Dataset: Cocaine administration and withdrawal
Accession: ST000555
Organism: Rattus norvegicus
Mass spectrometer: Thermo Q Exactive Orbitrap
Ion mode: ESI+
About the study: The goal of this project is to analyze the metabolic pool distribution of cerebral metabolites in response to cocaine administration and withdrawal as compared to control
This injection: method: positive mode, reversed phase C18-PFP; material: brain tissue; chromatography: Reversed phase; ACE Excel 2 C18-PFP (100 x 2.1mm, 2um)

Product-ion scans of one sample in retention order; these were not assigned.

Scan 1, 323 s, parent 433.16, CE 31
Product m/z | 401.13 | 415.28 | 405.13 | 388.90 | 373.05 | 432.80 | 391.09 | 414.32 | 416.38 | 359.10 | 357.92 | 402.27 | 411.50 | 288.09 | 403.18 | 418.60 | 423.69 | 387.24 | 288.97 | 362.27 | 235.23 | 394.23 | 357.10 | 383.65 | 183.32 | 419.20 | 329.17 | 424.80 | 372.01 | 399.72 | 419.96 | 386.30 | 309.22 | 217.01 | 250.03 | 355.91
abundance | 10000 | 6382 | 6279 | 6011 | 5322 | 3860 | 3242 | 2710 | 2629 | 2313 | 2119 | 2054 | 2051 | 2050 | 1904 | 1882 | 1698 | 1630 | 1617 | 1531 | 1483 | 1464 | 1371 | 1368 | 1354 | 1327 | 1320 | 1312 | 1289 | 1284 | 1279 | 1219 | 1198 | 1195 | 1179 | 1164

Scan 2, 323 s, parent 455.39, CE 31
Product m/z | 437.09 | 383.33 | 455.30 | 293.35 | 148.19 | 290.18 | 311.10 | 384.42 | 365.60 | 339.54 | 175.15 | 269.35 | 408.10
abundance | 10000 | 3713 | 1555 | 1449 | 980 | 814 | 740 | 684 | 659 | 603 | 557 | 543 | 463

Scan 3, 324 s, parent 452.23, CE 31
Product m/z | 433.93 | 289.97 | 288.94 | 144.93 | 434.98 | 216.72 | 361.97 | 217.67 | 146.01
abundance | 10000 | 2109 | 1389 | 1014 | 905 | 674 | 566 | 469 | 418

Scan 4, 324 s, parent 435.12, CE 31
Product m/z | 417.30 | 375.01 | 416.55 | 403.27 | 391.05 | 378.88 | 418.36 | 402.14 | 390.09 | 405.33 | 427.03 | 197.09 | 433.36 | 216.42 | 307.20 | 376.25 | 371.54 | 434.95 | 392.01 | 350.87 | 425.11 | 388.80 | 318.26 | 360.91 | 320.26 | 251.14 | 408.55 | 281.01 | 288.34 | 415.19 | 363.07 | 359.74 | 423.93 | 420.50 | 324.48 | 309.35
abundance | 10000 | 8105 | 6162 | 4783 | 4028 | 3406 | 3313 | 3169 | 2749 | 2712 | 2578 | 2469 | 2036 | 2002 | 1897 | 1880 | 1772 | 1760 | 1752 | 1680 | 1670 | 1667 | 1663 | 1409 | 1385 | 1351 | 1326 | 1316 | 1241 | 1216 | 1210 | 1205 | 1187 | 1176 | 1167 | 1070

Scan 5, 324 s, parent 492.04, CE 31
Product m/z | 458.93 | 426.98 | 473.00 | 474.26 | 482.26 | 461.30 | 371.11 | 474.94 | 431.30 | 444.41 | 432.95 | 460.03 | 483.17 | 460.70 | 490.44 | 464.55 | 387.34 | 322.78 | 413.05 | 447.38 | 381.44 | 473.61 | 276.13 | 356.91 | 445.19 | 446.45 | 392.30 | 463.08 | 379.16 | 361.25 | 375.47 | 274.26 | 243.13 | 221.25 | 364.48 | 289.18
abundance | 10000 | 5498 | 4526 | 3481 | 3030 | 2649 | 2311 | 2186 | 1897 | 1550 | 1532 | 1384 | 1316 | 1261 | 1099 | 1099 | 1060 | 1046 | 1000 | 981 | 952 | 934 | 895 | 895 | 804 | 759 | 714 | 691 | 690 | 688 | 687 | 664 | 660 | 634 | 593 | 589

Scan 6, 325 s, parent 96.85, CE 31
Product m/z | 69.28 | 78.12 | 79.37
abundance | 10000 | 5488 | 3464

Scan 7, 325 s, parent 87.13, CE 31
Product m/z | 55.10 | 69.15 | 57.19
abundance | 10000 | 6489 | 968

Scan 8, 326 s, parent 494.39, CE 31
Product m/z | 476.34 | 184.07
abundance | 10000 | 3916

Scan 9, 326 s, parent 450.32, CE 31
Product m/z | 433.10 | 288.88 | 144.93 | 432.39 | 216.83 | 360.99
abundance | 10000 | 4067 | 2112 | 1367 | 1309 | 746

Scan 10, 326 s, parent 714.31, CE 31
Product m/z | 528.92 | 584.89 | 473.06 | 528.19 | 584.06
abundance | 10000 | 5352 | 4031 | 1235 | 732

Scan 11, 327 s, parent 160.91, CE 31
Product m/z | 129.01 | 143.04 | 128.10 | 141.98
abundance | 10000 | 870 | 760 | 463

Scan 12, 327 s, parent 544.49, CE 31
Product m/z | 526.37 | 184.05 | 527.37
abundance | 10000 | 3425 | 845

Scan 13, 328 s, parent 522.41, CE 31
Product m/z | 504.97 | 289.14 | 216.74 | 288.52 | 360.90 | 432.90 | 503.55
abundance | 10000 | 3667 | 1476 | 1340 | 1248 | 1169 | 760

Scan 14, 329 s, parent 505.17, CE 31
Product m/z | 486.47 | 473.26 | 488.47 | 475.26 | 459.39 | 487.41 | 445.04 | 461.49 | 476.05 | 485.24 | 490.34 | 365.10 | 448.64 | 472.54 | 446.37 | 474.14 | 432.40 | 450.67 | 416.19 | 222.79 | 379.75 | 460.25 | 466.93 | 393.36 | 476.93 | 484.56 | 335.16 | 491.56 | 405.65 | 505.35 | 443.10 | 441.33 | 221.06 | 419.23 | 453.04 | 363.23
abundance | 10000 | 8936 | 6479 | 5938 | 5078 | 4817 | 4810 | 4751 | 3933 | 3904 | 3591 | 2937 | 2654 | 2634 | 2554 | 2385 | 2343 | 2128 | 2124 | 2084 | 2083 | 2024 | 1915 | 1848 | 1819 | 1721 | 1677 | 1676 | 1624 | 1565 | 1550 | 1494 | 1472 | 1443 | 1442 | 1438

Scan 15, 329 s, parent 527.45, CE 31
Product m/z | 527.49 | 509.08 | 482.36 | 481.14 | 375.22 | 364.22 | 289.10 | 494.17 | 300.26 | 496.29 | 455.54 | 218.27
abundance | 10000 | 7529 | 1417 | 1223 | 847 | 817 | 745 | 587 | 522 | 496 | 421 | 358

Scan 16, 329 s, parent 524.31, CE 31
Product m/z | 506.01 | 289.97 | 505.36 | 288.97 | 361.84 | 433.97 | 507.02 | 216.81 | 217.71 | 360.74
abundance | 10000 | 2310 | 1993 | 1895 | 1030 | 988 | 839 | 658 | 483 | 457

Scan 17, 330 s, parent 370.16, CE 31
Product m/z | 311.16 | 351.23 | 353.11 | 338.93 | 337.35 | 352.22 | 242.47 | 239.42 | 295.32 | 279.20 | 313.21 | 281.28 | 340.01 | 219.28 | 347.84 | 333.50 | 360.22 | 335.36 | 210.81 | 327.10 | 243.29 | 287.34 | 343.07 | 195.06 | 261.16 | 267.23 | 341.08 | 189.07 | 226.42 | 308.72 | 296.31 | 155.36 | 209.11 | 298.28 | 132.03 | 285.32
abundance | 10000 | 8721 | 8359 | 5059 | 3906 | 3474 | 3386 | 3035 | 2922 | 2524 | 2385 | 2354 | 2325 | 2257 | 2220 | 1946 | 1943 | 1771 | 1768 | 1713 | 1644 | 1591 | 1564 | 1538 | 1522 | 1471 | 1470 | 1379 | 1328 | 1167 | 1044 | 1035 | 1033 | 1024 | 1010 | 986

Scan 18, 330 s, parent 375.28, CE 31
Product m/z | 357.13 | 342.99 | 315.26 | 267.68 | 265.41 | 307.27 | 356.18 | 329.32 | 347.09 | 338.07 | 280.38 | 301.30 | 221.05 | 344.08 | 342.22 | 225.05 | 345.09 | 333.47 | 149.14 | 335.31 | 361.20 | 299.58 | 340.83 | 173.30 | 339.17 | 332.79 | 213.21 | 222.75 | 262.08 | 316.09 | 135.15 | 123.20 | 243.04 | 312.34 | 259.13 | 311.09
abundance | 10000 | 6504 | 4382 | 3843 | 3442 | 2998 | 2654 | 2487 | 2366 | 1858 | 1622 | 1622 | 1531 | 1458 | 1388 | 1340 | 1173 | 1113 | 1035 | 926 | 896 | 856 | 831 | 742 | 671 | 662 | 619 | 594 | 588 | 555 | 547 | 546 | 525 | 512 | 468 | 416

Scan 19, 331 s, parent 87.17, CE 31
Product m/z | 55.09 | 69.15 | 57.12
abundance | 10000 | 6514 | 1161

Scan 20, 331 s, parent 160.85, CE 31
Product m/z | 128.96 | 143.01 | 142.01
abundance | 10000 | 822 | 444

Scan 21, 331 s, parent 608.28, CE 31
Product m/z | 591.23 | 590.37 | 551.23 | 589.32 | 559.39 | 552.33 | 606.55 | 575.34 | 588.49 | 495.30 | 561.30 | 574.62 | 576.48 | 267.17 | 573.45
abundance | 10000 | 5952 | 4954 | 4248 | 2095 | 1421 | 927 | 850 | 827 | 781 | 627 | 580 | 579 | 542 | 446

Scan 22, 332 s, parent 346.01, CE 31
Product m/z | 329.08 | 311.25 | 312.97 | 285.11
abundance | 10000 | 2371 | 1345 | 714

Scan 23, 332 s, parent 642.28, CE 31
Product m/z | 624.18 | 558.25 | 606.14 | 588.37 | 540.42
abundance | 10000 | 6660 | 4202 | 1076 | 688

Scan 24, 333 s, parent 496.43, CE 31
Product m/z | 478.33 | 184.07
abundance | 10000 | 3301

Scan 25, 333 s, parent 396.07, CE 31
Product m/z | 379.29 | 287.22 | 269.20 | 361.42 | 153.03 | 363.26
abundance | 10000 | 4658 | 1772 | 1245 | 926 | 499

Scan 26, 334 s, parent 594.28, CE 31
Product m/z | 577.07 | 288.86 | 433.03 | 360.89 | 504.88 | 576.34 | 216.83 | 432.21 | 216.06
abundance | 10000 | 7290 | 2089 | 1921 | 1606 | 1461 | 1030 | 656 | 414

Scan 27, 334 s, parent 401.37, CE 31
Product m/z | 383.18 | 392.71 | 384.36 | 369.08 | 341.05 | 304.35 | 372.79 | 381.08 | 316.33 | 250.67 | 358.98 | 358.33 | 280.96 | 283.46 | 347.36 | 320.27 | 256.24 | 291.60 | 342.13 | 227.30 | 365.19 | 355.07 | 253.11 | 313.30 | 255.37 | 344.16 | 295.18 | 189.04 | 371.08 | 261.40
abundance | 10000 | 7920 | 7075 | 6816 | 5581 | 3708 | 2510 | 2440 | 2046 | 1937 | 1735 | 1643 | 1521 | 1494 | 1443 | 1387 | 1239 | 1213 | 1193 | 930 | 909 | 785 | 784 | 779 | 756 | 731 | 705 | 649 | 483 | 478

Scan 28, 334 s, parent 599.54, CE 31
Product m/z | 599.65 | 581.19 | 580.55 | 579.84 | 447.59 | 540.38 | 317.24 | 582.25 | 435.20 | 567.23 | 436.16 | 563.21 | 365.39 | 363.69 | 434.40 | 356.06 | 290.95 | 549.32 | 535.41 | 432.09 | 218.30 | 285.47 | 547.23 | 429.34 | 568.10 | 158.42 | 508.77 | 534.78 | 569.54 | 543.42 | 371.32 | 437.85 | 187.99 | 217.16 | 293.18 | 292.51
abundance | 10000 | 7969 | 4504 | 3965 | 3901 | 3833 | 3477 | 3027 | 3020 | 2969 | 2937 | 2527 | 1768 | 1693 | 1589 | 1542 | 1488 | 1449 | 1356 | 1292 | 1274 | 1274 | 1159 | 1032 | 978 | 889 | 872 | 716 | 698 | 639 | 637 | 623 | 574 | 548 | 542 | 512

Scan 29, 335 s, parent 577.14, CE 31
Product m/z | 559.32 | 530.26 | 520.24 | 545.44 | 544.71 | 515.41 | 473.28 | 215.13 | 543.73 | 517.14 | 560.94 | 461.21 | 555.24 | 425.51 | 532.16 | 558.40 | 410.68 | 535.33 | 518.21 | 393.01 | 567.38 | 533.92 | 549.26 | 539.18 | 393.99 | 427.30 | 426.27 | 500.49 | 540.21 | 458.41 | 469.09 | 457.42 | 312.14 | 263.34 | 516.14 | 247.31
abundance | 10000 | 7461 | 6991 | 5625 | 5209 | 4644 | 4048 | 3935 | 3810 | 3672 | 3525 | 3514 | 3424 | 3080 | 3033 | 2867 | 2504 | 2386 | 2324 | 2289 | 2213 | 2168 | 2153 | 2149 | 2059 | 2054 | 1909 | 1824 | 1774 | 1731 | 1645 | 1619 | 1587 | 1580 | 1563 | 1500

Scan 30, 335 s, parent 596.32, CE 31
Product m/z | 578.13 | 288.98 | 289.95 | 577.34 | 433.94 | 505.91 | 361.84 | 433.01 | 579.11 | 360.85 | 216.63 | 505.04
abundance | 10000 | 3337 | 2771 | 2739 | 1326 | 1296 | 1277 | 860 | 668 | 616 | 603 | 448

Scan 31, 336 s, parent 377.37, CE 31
Product m/z | 359.17 | 344.96 | 360.31 | 195.14 | 267.39 | 304.88 | 361.16 | 357.41 | 269.08 | 193.17 | 346.32 | 285.24 | 233.10 | 317.34 | 261.96 | 289.20 | 140.91 | 234.25 | 249.70 | 133.25 | 349.08 | 368.07 | 222.93
abundance | 10000 | 3296 | 2120 | 1299 | 1266 | 1097 | 923 | 871 | 839 | 837 | 726 | 715 | 714 | 573 | 525 | 511 | 510 | 502 | 501 | 465 | 432 | 418 | 417

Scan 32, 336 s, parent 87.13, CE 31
Product m/z | 55.16 | 69.17 | 57.15
abundance | 10000 | 7256 | 1107

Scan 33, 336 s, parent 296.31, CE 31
Product m/z | 279.20 | 261.25 | 243.23
abundance | 10000 | 1141 | 818

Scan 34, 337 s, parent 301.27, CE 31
Product m/z | 283.30 | 282.62 | 156.26 | 284.14 | 299.20 | 269.15 | 268.24 | 245.28 | 273.22 | 157.17 | 255.13 | 253.34 | 233.14 | 301.23 | 244.47 | 211.15 | 227.23 | 257.33 | 272.10 | 205.19 | 199.19 | 187.13 | 135.26 | 254.34 | 179.18 | 189.06 | 243.24 | 231.22 | 281.08 | 133.19 | 246.32 | 171.19 | 225.21 | 258.29 | 241.19 | 218.14
abundance | 10000 | 4265 | 3970 | 3184 | 1743 | 1516 | 1505 | 1373 | 1346 | 1194 | 1191 | 1108 | 1077 | 1030 | 998 | 955 | 949 | 945 | 884 | 847 | 820 | 804 | 800 | 778 | 717 | 693 | 693 | 677 | 668 | 663 | 648 | 635 | 574 | 555 | 555 | 507

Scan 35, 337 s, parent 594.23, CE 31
Product m/z | 577.13 | 289.01 | 561.46 | 432.87 | 505.24 | 576.42 | 360.46 | 560.53 | 575.48 | 288.15 | 216.27 | 216.97 | 361.17 | 562.41 | 504.54 | 309.41
abundance | 10000 | 5645 | 3733 | 2189 | 1558 | 1464 | 1294 | 1288 | 1165 | 886 | 807 | 691 | 659 | 606 | 458 | 428

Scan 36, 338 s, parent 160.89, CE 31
Product m/z | 129.03 | 143.13 | 128.07
abundance | 10000 | 768 | 438

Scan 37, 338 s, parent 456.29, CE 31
Product m/z | 439.05
abundance | 10000

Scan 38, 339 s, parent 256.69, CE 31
Product m/z | 88.07 | 102.20 | 116.15 | 239.17 | 172.19 | 225.08 | 130.11 | 186.25 | 242.21 | 200.21 | 238.11 | 224.10 | 144.18 | 158.30 | 214.25 | 97.13 | 194.20 | 173.23 | 100.08 | 228.24 | 213.13 | 210.06 | 83.17 | 74.07 | 187.24 | 212.01 | 135.22 | 163.25 | 111.15 | 227.11 | 201.19 | 95.03 | 109.28 | 85.13 | 86.11 | 93.12
abundance | 10000 | 9937 | 5176 | 3394 | 1968 | 1896 | 1815 | 1740 | 1708 | 1622 | 1615 | 1525 | 1505 | 1460 | 1251 | 1151 | 880 | 816 | 809 | 741 | 729 | 728 | 670 | 656 | 638 | 598 | 595 | 592 | 588 | 585 | 580 | 550 | 486 | 484 | 482 | 479

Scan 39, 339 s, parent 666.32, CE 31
Product m/z | 288.89 | 649.17 | 431.26 | 432.98 | 648.31 | 505.03 | 360.97 | 432.24 | 577.09 | 216.85 | 485.33 | 635.62 | 576.44 | 504.20 | 216.12 | 399.19
abundance | 10000 | 9829 | 3362 | 3186 | 3115 | 2700 | 2698 | 1328 | 1277 | 1163 | 1050 | 743 | 673 | 636 | 601 | 414

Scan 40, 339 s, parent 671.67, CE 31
Product m/z | 652.90 | 653.50 | 640.50 | 417.19 | 660.03 | 607.20 | 626.15 | 367.45 | 618.03 | 654.52 | 633.73 | 481.72 | 639.16 | 518.48 | 229.47 | 434.31 | 343.43 | 232.21 | 399.49 | 609.15 | 293.19 | 292.10 | 635.59 | 433.26 | 289.04 | 351.17 | 361.42 | 404.23 | 251.75 | 441.22 | 590.66 | 342.40 | 326.15 | 562.44 | 583.41 | 515.14
abundance | 10000 | 5581 | 4749 | 4685 | 3345 | 3340 | 3064 | 2976 | 2228 | 2202 | 2089 | 2080 | 1903 | 1897 | 1884 | 1774 | 1697 | 1661 | 1582 | 1558 | 1469 | 1440 | 1415 | 1396 | 1388 | 1378 | 1377 | 1354 | 1295 | 1191 | 1151 | 1139 | 1106 | 1084 | 1067 | 1065
